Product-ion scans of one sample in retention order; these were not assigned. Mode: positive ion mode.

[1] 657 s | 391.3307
256.134	10
298.085	10
299.899	11
314.189	10
329.964	10
337.106	12
359.035	13
367.006	10
371.270	16
391.329	100

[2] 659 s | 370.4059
101.934	11
143.992	10
197.199	15
198.187	29
215.962	13
237.892	11
328.228	10
329.243	15
349.009	16
370.404	100

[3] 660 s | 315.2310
140.920	10
149.064	9
172.122	8
208.934	11
211.024	9
237.217	11
268.035	12
268.918	11
298.274	10
315.229	100

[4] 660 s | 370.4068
163.150	13
197.924	13
200.193	13
215.209	14
297.934	13
327.228	15
328.233	13
352.261	21
362.263	13
370.401	100

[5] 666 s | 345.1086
137.126	6
156.139	31
163.074	8
172.117	8
263.031	6
302.133	7
303.206	6
305.248	6
343.243	7
345.105	100

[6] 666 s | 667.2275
156.136	9
158.139	4
315.220	4
345.106	100
346.106	27
346.148	5
347.107	17
359.877	5
365.125	5
460.200	5

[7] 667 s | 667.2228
135.004	12
156.137	28
157.144	10
284.154	11
288.907	12
338.891	13
345.111	100
346.107	14
347.107	17
541.858	11

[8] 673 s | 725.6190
374.302	100
375.305	23
528.228	4
723.591	4

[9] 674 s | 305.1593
105.068	79
137.131	60
173.897	58
189.931	63
215.150	58
222.898	61
258.224	92
285.171	100
285.215	63
303.228	64

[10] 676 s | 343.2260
101.946	8
140.147	10
184.886	8
215.135	13
229.200	9
264.265	10
271.211	9
273.191	11
305.237	8
343.224	100

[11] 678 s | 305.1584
157.102	10
162.031	10
190.961	10
199.068	8
226.949	9
245.904	8
268.896	11
269.127	9
292.222	12
305.158	100

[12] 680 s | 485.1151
153.089	11
173.079	9
249.929	13
267.019	10
343.188	10
347.211	12
401.935	10
463.519	16
475.104	13
485.112	100

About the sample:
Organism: Streptococcus parasanguinis
Acquired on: maXis
Material: biofilm extract
Project: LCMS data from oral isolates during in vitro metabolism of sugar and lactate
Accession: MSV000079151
